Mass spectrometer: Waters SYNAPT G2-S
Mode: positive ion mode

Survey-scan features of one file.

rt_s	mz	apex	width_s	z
49	343.184	7.0e3	4	-
49	417.246	6.9e3	5	-
49	317.219	6.6e3	5	-
49	291.131	5.8e3	35	-
49	504.274	5.7e3	5	-
49	404.243	5.3e3	5	-
49	350.183	4.5e3	4	-
49	360.224	3.9e3	5	-
49	112.051	3.8e3	4	-
49	436.239	3.7e3	5	-
49	233.113	3.5e3	4	-
49	533.290	3.3e3	4	-
49	295.185	3.0e3	5	-
49	459.272	3.0e3	5	-
49	231.098	2.7e3	5	-
49	173.093	2.6e3	6	-
49	509.283	2.4e3	6	-
49	411.233	2.3e3	5	-
49	557.293	2.1e3	5	-
49	434.228	2.1e3	7	-
50	355.182	9.2e3	4	-
50	326.127	8.8e3	4	1
50	384.199	8.4e3	4	-
50	215.140	8.3e3	5	-
50	271.177	7.8e3	5	-
50	243.171	7.5e3	10	-
50	450.256	7.3e3	5	-
50	219.135	7.3e3	14	-
50	398.205	7.1e3	4	-
50	296.126	6.9e3	5	-
50	241.082	6.8e3	8	-
50	407.229	6.5e3	5	-
50	294.102	6.2e3	4	-
50	243.135	5.9e3	5	-
50	217.120	5.8e3	5	-
50	346.042	5.6e3	5	-
50	198.088	5.5e3	4	-
50	253.119	5.3e3	4	-
50	368.229	5.3e3	3	-
50	397.171	5.3e3	5	-
50	133.061	5.1e3	5	-
50	326.183	5.1e3	6	-
50	312.117	5.0e3	6	-
50	290.137	5.0e3	4	-
50	387.272	4.8e3	4	-
50	314.172	4.8e3	3	-
50	356.195	4.8e3	5	-
50	201.124	4.8e3	6	-
50	256.175	4.8e3	5	-
50	408.150	4.6e3	5	-
50	316.188	4.5e3	4	-
50	438.161	4.5e3	4	-
50	502.301	4.3e3	5	-
50	146.060	4.3e3	3	-
50	342.214	4.1e3	5	-
50	431.216	4.1e3	4	-
50	415.195	4.0e3	5	-
50	347.026	4.0e3	5	-
50	181.098	3.8e3	4	-
50	248.141	3.8e3	4	-
50	464.249	3.8e3	6	-
50	428.259	3.7e3	5	-
50	187.108	3.7e3	7	-
50	209.093	3.5e3	4	-
50	348.178	3.5e3	5	-
50	397.218	3.5e3	6	-
50	138.058	3.4e3	5	-
50	377.145	3.4e3	6	-
50	194.129	3.3e3	5	-
50	548.283	3.3e3	4	-
50	293.114	3.2e3	4	-
50	265.121	3.2e3	4	-
50	352.198	3.1e3	5	-
50	135.029	3.1e3	4	-
50	239.103	3.0e3	5	-
50	376.180	2.9e3	5	-
50	453.208	2.7e3	6	-
50	405.204	2.7e3	7	-
50	424.123	2.7e3	5	-
50	427.183	2.6e3	6	-
50	240.098	2.5e3	9	-
50	328.198	2.5e3	4	-
50	228.031	2.5e3	4	-
50	237.088	2.4e3	4	-
50	321.081	2.4e3	4	-
50	330.167	2.4e3	5	-
50	380.193	2.3e3	6	-
50	336.229	2.2e3	5	-
50	468.211	2.2e3	5	-
50	211.107	2.2e3	11	-
50	225.123	2.1e3	6	-
50	223.156	2.0e3	4	-
50	215.103	2.0e3	4	-
50	232.028	1.9e3	5	-
50	426.207	1.6e3	6	-
50	185.093	1.5e3	9	-
51	446.269	6.9e3	6	-
51	281.150	6.8e3	5	-
51	307.045	4.8e3	6	-
51	298.117	4.7e3	5	-
